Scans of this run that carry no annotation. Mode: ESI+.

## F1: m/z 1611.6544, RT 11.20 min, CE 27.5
115.899 | 8; 127.820 | 9; 129.200 | 8; 162.957 | 20; 163.658 | 11; 184.073 | 100; 191.574 | 11; 313.763 | 17;
502.979 | 13; 519.933 | 16; 684.760 | 17; 1268.187 | 20; 1515.101 | 18

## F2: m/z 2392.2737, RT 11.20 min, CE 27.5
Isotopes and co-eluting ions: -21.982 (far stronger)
184.074 | 100; 186.816 | 10; 198.089 | 33; 203.433 | 10; 236.096 | 12; 297.610 | 10; 488.286 | 13; 507.370 | 20;
603.542 | 19; 625.520 | 95; 626.522 | 28; 649.518 | 27; 749.509 | 59; 808.580 | 60; 809.594 | 20

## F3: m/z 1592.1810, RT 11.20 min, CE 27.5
148.603 | 13; 166.325 | 13; 169.861 | 13; 178.233 | 13; 184.074 | 100; 241.422 | 15; 341.375 | 18; 387.471 | 20;
506.363 | 33; 552.169 | 22; 603.532 | 23

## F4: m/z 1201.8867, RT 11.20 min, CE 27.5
86.097 | 33; 91.951 | 45; 146.982 | 100; 311.378 | 5; 465.237 | 8; 603.540 | 28; 604.540 | 5; 625.519 | 83;
626.519 | 22; 749.513 | 47; 750.507 | 13; 808.586 | 25; 809.583 | 11; 1021.963 | 5

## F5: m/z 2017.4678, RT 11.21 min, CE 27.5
138.788 | 3; 184.074 | 100; 185.078 | 4; 198.089 | 4; 229.523 | 3; 266.313 | 3; 290.155 | 4; 334.749 | 4;
380.103 | 4; 403.178 | 4; 462.662 | 5; 786.605 | 6; 1303.082 | 6; 1913.230 | 5

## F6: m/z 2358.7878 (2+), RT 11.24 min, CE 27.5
786.603 | 100; 787.606 | 22; 800.621 | 6; 808.586 | 3; 1572.200 | 26; 1573.200 | 14

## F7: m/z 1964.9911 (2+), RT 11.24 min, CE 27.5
524.372 | 2; 786.603 | 100; 787.607 | 31; 788.605 | 4; 800.619 | 6; 1572.201 | 20; 1573.203 | 15; 1574.204 | 4

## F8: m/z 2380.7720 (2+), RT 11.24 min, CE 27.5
603.536 | 11; 604.538 | 2; 625.519 | 54; 626.522 | 11; 749.512 | 53; 750.515 | 12; 800.618 | 4; 808.585 | 100;
809.589 | 25; 810.592 | 3; 1594.182 | 9; 1595.184 | 6

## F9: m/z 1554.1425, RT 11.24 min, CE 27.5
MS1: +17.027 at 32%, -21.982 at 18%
125.000 | 3; 184.074 | 100; 786.606 | 5

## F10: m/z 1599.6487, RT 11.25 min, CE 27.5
125.000 | 3; 184.074 | 100; 185.077 | 8; 198.089 | 3; 502.331 | 4

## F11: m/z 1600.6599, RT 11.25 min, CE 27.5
125.000 | 3; 184.074 | 100; 185.077 | 11; 186.078 | 3; 198.090 | 6; 502.331 | 10; 503.334 | 4; 506.362 | 5;
507.368 | 2

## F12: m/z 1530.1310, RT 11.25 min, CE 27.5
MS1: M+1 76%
184.074 | 100; 786.596 | 4; 925.838 | 2

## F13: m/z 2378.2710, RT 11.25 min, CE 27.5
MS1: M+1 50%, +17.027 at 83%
184.074 | 100; 198.089 | 25; 502.330 | 37; 503.334 | 7; 506.363 | 23; 603.542 | 13; 625.521 | 18; 663.943 | 8;
749.513 | 14; 750.518 | 7; 765.479 | 9; 786.600 | 11; 805.570 | 16; 806.081 | 18; 808.587 | 17; 809.596 | 10;
824.549 | 9; 1108.811 | 10; 1198.364 | 19; 1198.885 | 16; 1199.367 | 8; 1591.673 | 12

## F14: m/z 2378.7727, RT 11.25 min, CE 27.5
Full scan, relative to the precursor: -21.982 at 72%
184.074 | 100; 198.090 | 27; 502.330 | 35; 503.334 | 6; 506.363 | 23; 603.538 | 17; 625.523 | 22; 663.941 | 10;
749.515 | 17; 750.518 | 9; 765.484 | 8; 786.610 | 9; 800.629 | 7; 806.086 | 12; 806.582 | 7; 808.582 | 34;
809.590 | 11; 824.557 | 8; 1198.366 | 16; 1198.887 | 15; 1199.380 | 10; 1199.888 | 9

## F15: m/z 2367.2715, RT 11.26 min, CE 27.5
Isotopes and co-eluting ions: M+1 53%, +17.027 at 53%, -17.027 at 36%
184.074 | 100; 185.077 | 3; 198.091 | 4; 241.042 | 2; 603.542 | 4; 625.516 | 23; 626.523 | 8; 749.512 | 12;
786.609 | 9; 808.584 | 17; 809.593 | 6; 1691.310 | 4

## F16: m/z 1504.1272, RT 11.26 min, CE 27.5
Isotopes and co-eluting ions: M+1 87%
108.143 | 4; 123.650 | 4; 125.000 | 4; 160.396 | 5; 184.074 | 100; 194.360 | 4; 215.098 | 4; 254.106 | 5;
305.911 | 5; 396.214 | 5; 786.599 | 7; 939.979 | 5

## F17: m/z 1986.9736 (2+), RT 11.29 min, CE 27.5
465.238 | 3; 603.537 | 15; 604.539 | 4; 625.519 | 69; 626.523 | 18; 749.512 | 62; 750.515 | 16; 800.620 | 4;
808.585 | 100; 809.588 | 30; 810.591 | 3; 1594.182 | 7; 1595.181 | 5

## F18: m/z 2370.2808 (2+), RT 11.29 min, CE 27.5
603.539 | 9; 604.542 | 5; 625.519 | 49; 626.524 | 18; 627.528 | 6; 749.512 | 58; 750.515 | 18; 751.518 | 4;
786.604 | 44; 787.607 | 13; 800.613 | 10; 808.585 | 100; 808.739 | 4; 809.589 | 46; 810.604 | 9; 1351.819 | 2;
1572.197 | 10; 1573.183 | 6; 1594.165 | 13; 1595.175 | 11; 1596.175 | 4; 2556.277 | 3

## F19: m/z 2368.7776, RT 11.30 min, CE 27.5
184.074 | 100; 185.077 | 3; 198.089 | 11; 262.242 | 3; 310.489 | 3; 358.874 | 3; 478.758 | 3; 506.357 | 3;
599.502 | 5; 603.536 | 14; 604.548 | 4; 625.518 | 52; 626.520 | 18; 732.802 | 4; 749.512 | 32; 750.517 | 11;
782.575 | 4; 786.607 | 8; 808.582 | 44; 809.586 | 16; 1391.432 | 4; 1480.855 | 4

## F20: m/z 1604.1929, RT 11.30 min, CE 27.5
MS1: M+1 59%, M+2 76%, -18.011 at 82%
125.000 | 3; 146.981 | 4; 170.852 | 3; 184.074 | 100; 198.089 | 3; 299.283 | 3; 311.093 | 3; 338.340 | 3;
356.935 | 3; 625.516 | 8

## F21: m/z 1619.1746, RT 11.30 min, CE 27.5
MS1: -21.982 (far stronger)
121.844 | 12; 145.976 | 12; 146.982 | 74; 168.743 | 16; 181.607 | 12; 184.074 | 46; 207.753 | 16; 249.452 | 16;
625.514 | 100; 626.520 | 46; 649.520 | 68; 650.522 | 52; 713.405 | 22; 749.516 | 42; 750.519 | 25; 754.362 | 21;
773.513 | 30; 808.586 | 39; 832.589 | 26; 1133.273 | 23

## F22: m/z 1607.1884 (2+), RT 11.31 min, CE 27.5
402.372 | 9; 465.238 | 10; 522.443 | 10; 542.163 | 9; 603.537 | 29; 625.517 | 92; 626.522 | 30; 627.529 | 9;
649.524 | 42; 650.526 | 20; 749.513 | 81; 750.519 | 31; 773.509 | 24; 808.585 | 100; 809.584 | 51; 812.336 | 11;
819.625 | 10; 832.582 | 28; 917.319 | 11; 1895.776 | 14

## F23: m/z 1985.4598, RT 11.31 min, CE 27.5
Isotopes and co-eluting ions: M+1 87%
146.982 | 23; 153.775 | 6; 156.053 | 6; 184.074 | 100; 198.089 | 31; 198.428 | 6; 502.334 | 56; 503.337 | 12;
506.363 | 33; 603.538 | 18; 625.519 | 19; 664.416 | 9; 671.492 | 9; 743.536 | 11; 749.522 | 11; 805.577 | 14;
806.083 | 15; 824.554 | 15; 859.766 | 10; 1047.119 | 12; 1108.803 | 14

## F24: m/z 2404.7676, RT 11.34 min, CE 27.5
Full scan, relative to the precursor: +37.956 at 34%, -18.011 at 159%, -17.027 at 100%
184.074 | 50; 193.680 | 7; 198.090 | 13; 216.726 | 8; 227.203 | 7; 266.313 | 7; 275.226 | 8; 294.655 | 8;
300.618 | 7; 311.682 | 8; 482.828 | 9; 603.540 | 20; 625.520 | 100; 626.519 | 27; 649.514 | 17; 749.512 | 64;
750.514 | 19; 808.589 | 65; 809.589 | 36; 865.049 | 10

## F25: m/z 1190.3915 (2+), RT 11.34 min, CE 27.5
180.133 | 3; 184.074 | 100; 207.807 | 3; 292.731 | 3; 391.772 | 4; 502.333 | 5; 603.533 | 10; 625.518 | 34;
626.524 | 11; 689.686 | 4; 749.513 | 22; 786.602 | 15; 808.586 | 27; 809.589 | 7; 856.512 | 4

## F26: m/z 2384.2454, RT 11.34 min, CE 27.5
184.074 | 34; 198.089 | 12; 465.241 | 4; 506.363 | 2; 603.536 | 28; 604.540 | 14; 605.544 | 4; 625.519 | 100;
626.522 | 53; 627.524 | 18; 628.533 | 3; 649.514 | 2; 749.513 | 58; 750.515 | 36; 751.519 | 9; 752.526 | 2;
786.604 | 3; 808.586 | 66; 809.589 | 41; 810.594 | 17; 811.600 | 3; 812.525 | 6

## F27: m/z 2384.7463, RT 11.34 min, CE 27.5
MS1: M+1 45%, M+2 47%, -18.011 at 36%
184.074 | 46; 198.090 | 9; 465.240 | 5; 507.918 | 3; 603.537 | 22; 604.540 | 14; 605.541 | 3; 625.519 | 100;
626.522 | 56; 627.526 | 16; 749.512 | 57; 750.514 | 35; 751.512 | 10; 752.522 | 2; 786.594 | 3; 808.585 | 68;
809.589 | 43; 810.594 | 18; 811.595 | 3; 812.514 | 9; 813.526 | 4; 832.580 | 3

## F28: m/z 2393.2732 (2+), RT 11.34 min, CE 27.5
507.761 | 5; 507.827 | 4; 603.541 | 11; 625.518 | 56; 626.523 | 24; 627.522 | 6; 649.520 | 10; 709.706 | 4;
749.511 | 54; 750.517 | 20; 773.518 | 9; 808.586 | 100; 809.588 | 41; 810.593 | 7; 832.592 | 10; 833.579 | 4;
1075.278 | 4; 1595.182 | 4; 1598.124 | 5; 3155.289 | 4; 3194.361 | 4; 4061.978 | 5

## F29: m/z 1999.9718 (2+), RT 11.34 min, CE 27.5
603.535 | 17; 604.539 | 7; 625.519 | 77; 626.521 | 27; 627.534 | 7; 649.517 | 21; 650.520 | 8; 749.513 | 60;
750.519 | 17; 773.513 | 13; 774.512 | 6; 800.620 | 4; 808.585 | 100; 809.586 | 30; 810.583 | 6; 832.586 | 13;
833.600 | 6; 1594.191 | 5; 1618.143 | 5; 2539.008 | 5; 2962.498 | 6; 3543.572 | 5

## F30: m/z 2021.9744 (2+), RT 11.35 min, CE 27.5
312.043 | 2; 336.507 | 2; 465.242 | 3; 538.292 | 2; 603.538 | 13; 604.539 | 6; 614.578 | 2; 625.519 | 62;
626.521 | 19; 627.522 | 4; 749.512 | 56; 750.512 | 18; 751.515 | 3; 808.586 | 100; 809.588 | 33; 810.598 | 5;
1061.668 | 3; 1594.179 | 13; 1595.199 | 8; 1690.646 | 3

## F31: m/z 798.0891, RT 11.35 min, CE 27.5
86.097 | 4; 91.950 | 8; 184.074 | 100; 185.077 | 3

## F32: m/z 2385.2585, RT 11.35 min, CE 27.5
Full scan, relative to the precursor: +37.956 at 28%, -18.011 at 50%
184.074 | 51; 198.089 | 13; 465.242 | 5; 466.253 | 3; 512.114 | 2; 603.538 | 24; 604.539 | 17; 605.548 | 6;
625.519 | 100; 626.521 | 63; 627.523 | 15; 649.520 | 4; 749.381 | 3; 749.513 | 57; 750.515 | 36; 751.510 | 11;
808.585 | 72; 809.591 | 42; 810.598 | 16; 810.734 | 3; 812.520 | 10; 813.524 | 5

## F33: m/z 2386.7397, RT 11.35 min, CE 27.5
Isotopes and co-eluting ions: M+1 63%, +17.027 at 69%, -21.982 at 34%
184.074 | 67; 198.089 | 16; 211.145 | 4; 317.682 | 4; 321.475 | 4; 603.540 | 24; 604.543 | 15; 625.518 | 100;
626.524 | 64; 627.529 | 13; 749.512 | 51; 750.514 | 35; 751.523 | 7; 778.062 | 7; 786.603 | 8; 808.588 | 59;
809.589 | 50; 810.592 | 15; 812.534 | 7; 1090.082 | 6; 2254.463 | 9

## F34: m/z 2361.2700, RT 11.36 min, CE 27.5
184.074 | 100; 185.077 | 7; 198.090 | 4; 603.534 | 3; 625.518 | 16; 626.528 | 6; 749.513 | 12; 750.521 | 5;
786.605 | 5; 787.608 | 4; 808.588 | 17; 809.590 | 7; 1768.847 | 3; 2245.087 | 3

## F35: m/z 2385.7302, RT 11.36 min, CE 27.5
184.074 | 55; 185.078 | 4; 198.089 | 13; 465.243 | 4; 603.537 | 25; 604.541 | 16; 625.518 | 100; 626.521 | 59;
627.529 | 14; 650.521 | 6; 749.511 | 61; 750.515 | 41; 751.524 | 13; 808.586 | 71; 809.589 | 52; 810.598 | 14;
811.602 | 5; 812.515 | 7; 813.518 | 5; 832.583 | 5; 1148.421 | 5; 2275.152 | 4

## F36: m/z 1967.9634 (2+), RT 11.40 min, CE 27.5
275.576 | 8; 286.870 | 7; 333.077 | 8; 482.192 | 7; 504.695 | 7; 603.537 | 15; 625.517 | 60; 626.524 | 25;
749.515 | 48; 750.515 | 23; 786.606 | 35; 787.612 | 23; 808.584 | 100; 809.596 | 35; 1235.506 | 9; 1255.987 | 10;
1280.364 | 10

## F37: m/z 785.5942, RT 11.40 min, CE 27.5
86.097 | 4; 91.951 | 18; 184.074 | 100; 185.077 | 4; 248.179 | 2; 579.347 | 2; 642.020 | 2

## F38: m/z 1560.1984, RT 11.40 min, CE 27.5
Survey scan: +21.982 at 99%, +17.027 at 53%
125.000 | 2; 146.982 | 4; 173.914 | 2; 184.074 | 100; 185.077 | 5; 625.522 | 5; 838.650 | 3; 1064.175 | 4

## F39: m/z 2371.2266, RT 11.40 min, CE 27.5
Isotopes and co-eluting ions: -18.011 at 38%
162.527 | 7; 184.074 | 100; 198.090 | 11; 223.686 | 6; 240.900 | 7; 262.582 | 8; 288.475 | 7; 388.183 | 8;
603.541 | 14; 604.538 | 12; 612.607 | 10; 625.517 | 63; 626.520 | 27; 654.174 | 9; 749.508 | 42; 750.522 | 16;
768.730 | 13; 808.584 | 56; 809.597 | 18; 944.283 | 10; 1225.387 | 12; 1483.220 | 10

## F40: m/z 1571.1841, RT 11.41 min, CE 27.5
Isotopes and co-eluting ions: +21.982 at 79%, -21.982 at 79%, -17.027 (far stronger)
125.000 | 4; 146.982 | 5; 184.074 | 100; 198.089 | 5; 421.845 | 3; 451.720 | 2; 487.121 | 2; 507.770 | 4;
527.404 | 2; 761.003 | 2; 763.057 | 3; 773.440 | 2; 786.609 | 4; 791.440 | 3; 946.978 | 3; 1118.774 | 3;
1242.539 | 3; 1440.439 | 3

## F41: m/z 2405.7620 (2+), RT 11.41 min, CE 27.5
426.397 | 8; 427.950 | 9; 574.648 | 10; 603.540 | 18; 625.521 | 62; 626.525 | 31; 627.533 | 17; 749.509 | 75;
750.516 | 22; 808.587 | 100; 809.588 | 54; 810.596 | 17; 1063.641 | 10; 1178.755 | 10; 1788.402 | 11; 1916.385 | 12;
2103.177 | 12; 2257.880 | 15; 4156.089 | 14

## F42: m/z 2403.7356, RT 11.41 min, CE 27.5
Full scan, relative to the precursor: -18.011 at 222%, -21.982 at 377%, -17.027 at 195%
184.074 | 64; 241.715 | 10; 285.761 | 11; 603.537 | 27; 604.536 | 17; 614.131 | 13; 625.519 | 100; 626.527 | 37;
749.514 | 68; 808.592 | 73; 809.589 | 29; 810.598 | 21

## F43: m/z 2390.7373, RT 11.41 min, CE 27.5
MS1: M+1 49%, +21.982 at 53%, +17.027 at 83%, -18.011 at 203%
184.074 | 100; 217.896 | 14; 220.040 | 14; 238.085 | 15; 276.145 | 14; 284.552 | 15; 393.274 | 18; 408.718 | 22;
479.729 | 19; 583.948 | 19; 603.546 | 30; 625.524 | 76; 626.527 | 53; 627.780 | 20; 749.520 | 64; 808.585 | 81;
809.594 | 20; 952.092 | 30; 2004.655 | 26

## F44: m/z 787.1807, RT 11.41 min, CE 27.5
86.097 | 4; 184.074 | 100; 185.077 | 3

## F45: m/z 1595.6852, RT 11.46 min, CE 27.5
146.982 | 82; 184.074 | 33; 198.089 | 11; 465.240 | 4; 466.243 | 2; 603.536 | 29; 604.539 | 23; 625.518 | 100;
626.522 | 75; 627.524 | 4; 749.511 | 49; 750.515 | 42; 751.524 | 4; 808.586 | 49; 809.588 | 40; 810.597 | 3

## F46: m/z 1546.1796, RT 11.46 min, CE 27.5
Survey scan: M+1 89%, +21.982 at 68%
184.074 | 100; 476.049 | 2; 760.580 | 3; 1308.127 | 2

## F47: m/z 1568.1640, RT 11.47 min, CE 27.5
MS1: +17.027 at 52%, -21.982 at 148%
111.327 | 6; 117.746 | 8; 146.982 | 85; 159.985 | 10; 184.074 | 84; 236.527 | 11; 256.857 | 12; 350.678 | 14;
598.493 | 17; 599.506 | 53; 603.537 | 30; 622.648 | 13; 625.518 | 100; 723.501 | 33; 749.515 | 45; 764.827 | 13;
782.575 | 36; 808.585 | 43; 833.055 | 14; 1107.702 | 19

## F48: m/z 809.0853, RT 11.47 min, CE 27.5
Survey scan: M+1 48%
81.070 | 4; 86.097 | 32; 91.953 | 8; 95.086 | 4; 146.982 | 100; 184.074 | 7; 465.238 | 4; 603.537 | 17;
604.540 | 3; 625.519 | 47; 626.519 | 4; 749.514 | 11

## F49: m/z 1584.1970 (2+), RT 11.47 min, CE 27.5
256.061 | 12; 261.474 | 15; 269.912 | 11; 288.587 | 11; 361.150 | 13; 374.337 | 13; 377.875 | 12; 502.335 | 25;
603.539 | 32; 625.518 | 96; 626.524 | 35; 749.516 | 70; 750.519 | 42; 786.607 | 50; 787.607 | 21; 798.613 | 23;
808.584 | 100; 809.591 | 45; 1324.991 | 17; 2186.736 | 19; 3031.765 | 20

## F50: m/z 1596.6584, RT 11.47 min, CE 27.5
125.000 | 2; 146.982 | 31; 184.074 | 100; 198.089 | 4; 603.536 | 8; 604.540 | 9; 605.543 | 4; 625.518 | 30;
626.523 | 31; 627.526 | 13; 749.512 | 13; 750.514 | 15; 751.521 | 9; 786.608 | 2; 808.587 | 13; 809.588 | 15;
810.596 | 8

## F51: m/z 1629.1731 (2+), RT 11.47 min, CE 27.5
256.229 | 4; 603.535 | 12; 604.545 | 6; 625.519 | 71; 626.521 | 30; 627.524 | 11; 749.514 | 50; 750.514 | 24;
808.586 | 100; 809.593 | 41; 810.602 | 7

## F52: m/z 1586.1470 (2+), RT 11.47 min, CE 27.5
240.620 | 10; 281.955 | 10; 499.552 | 11; 625.519 | 100; 626.527 | 42; 745.421 | 14; 749.519 | 73; 750.528 | 31;
786.593 | 17; 787.606 | 18; 808.585 | 97; 809.591 | 46; 1453.213 | 17; 1908.715 | 16

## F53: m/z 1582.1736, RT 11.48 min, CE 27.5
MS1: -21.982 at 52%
122.486 | 3; 139.453 | 4; 146.982 | 30; 151.174 | 5; 154.381 | 4; 155.745 | 5; 160.833 | 5; 183.065 | 4;
184.074 | 100; 198.090 | 6; 204.978 | 4; 256.260 | 5; 288.126 | 5; 351.041 | 5; 549.788 | 7; 603.543 | 8;
613.519 | 9; 625.516 | 44; 749.515 | 14; 808.596 | 16; 809.589 | 8

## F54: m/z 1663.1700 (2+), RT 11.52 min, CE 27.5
351.355 | 5; 414.524 | 5; 439.425 | 5; 512.022 | 5; 573.624 | 5; 603.545 | 11; 604.541 | 8; 604.746 | 7;
625.516 | 71; 626.523 | 25; 663.722 | 6; 749.512 | 71; 750.516 | 28; 808.585 | 100; 809.590 | 64; 890.815 | 6;
1624.223 | 7

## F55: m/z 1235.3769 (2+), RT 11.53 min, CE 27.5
190.123 | 3; 540.871 | 5; 603.536 | 22; 604.540 | 6; 625.518 | 92; 626.525 | 23; 749.511 | 58; 750.518 | 16;
775.405 | 5; 808.584 | 100; 809.587 | 26; 843.506 | 5; 1157.199 | 6

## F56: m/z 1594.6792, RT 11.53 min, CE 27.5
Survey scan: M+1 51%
146.982 | 47; 184.074 | 4; 198.090 | 6; 465.239 | 4; 603.536 | 25; 625.518 | 100; 626.522 | 7; 749.512 | 53;
750.516 | 4; 808.585 | 45; 809.595 | 4

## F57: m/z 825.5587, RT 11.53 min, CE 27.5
86.097 | 6; 91.950 | 2; 162.956 | 5; 184.074 | 100; 185.078 | 11

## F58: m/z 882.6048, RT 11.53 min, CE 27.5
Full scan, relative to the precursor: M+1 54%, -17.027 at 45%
75.925 | 33; 89.060 | 41; 91.949 | 100; 91.955 | 74; 207.811 | 42; 407.358 | 38; 454.270 | 38; 525.530 | 38

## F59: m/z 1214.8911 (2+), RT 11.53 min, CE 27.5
191.277 | 7; 199.410 | 8; 239.583 | 8; 330.030 | 10; 335.865 | 11; 386.273 | 10; 438.258 | 11; 590.131 | 11;
596.701 | 12; 603.537 | 28; 625.519 | 100; 626.523 | 52; 649.523 | 18; 650.520 | 16; 651.535 | 16; 749.507 | 59;
750.516 | 28; 773.502 | 16; 808.585 | 68; 809.596 | 48; 834.607 | 14

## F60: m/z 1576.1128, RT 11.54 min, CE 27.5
146.982 | 12; 184.074 | 100; 185.077 | 18; 186.078 | 4; 206.977 | 4; 216.222 | 4; 243.341 | 3; 289.413 | 4;
311.534 | 5; 355.634 | 4; 358.198 | 4; 375.652 | 4; 414.787 | 4; 465.910 | 6; 517.039 | 5; 603.541 | 8;
625.519 | 22; 626.531 | 6; 728.076 | 6; 749.518 | 14; 808.591 | 11; 1566.731 | 7

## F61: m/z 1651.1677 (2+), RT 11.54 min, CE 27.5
231.102 | 16; 235.209 | 17; 236.540 | 16; 513.622 | 23; 625.517 | 58; 626.522 | 31; 732.575 | 22; 749.508 | 45;
774.427 | 30; 808.588 | 100; 1257.495 | 24; 1449.866 | 27; 2505.264 | 27; 2797.262 | 29; 3006.257 | 29

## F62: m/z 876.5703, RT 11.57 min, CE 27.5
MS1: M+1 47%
81.070 | 2; 86.097 | 36; 91.953 | 4; 146.982 | 100; 465.237 | 3; 603.537 | 29; 625.519 | 93; 749.513 | 41;
808.586 | 27

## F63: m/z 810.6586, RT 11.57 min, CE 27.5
86.097 | 6; 146.982 | 5; 184.074 | 100; 627.525 | 2

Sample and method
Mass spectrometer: Thermo Q Exactive Orbitrap
Run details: run type: pooled QC; material: Blood (plasma); chromatography: Reversed phase; Thermo Acclaim C30 (150 x 2.1mm,3um)
Dataset: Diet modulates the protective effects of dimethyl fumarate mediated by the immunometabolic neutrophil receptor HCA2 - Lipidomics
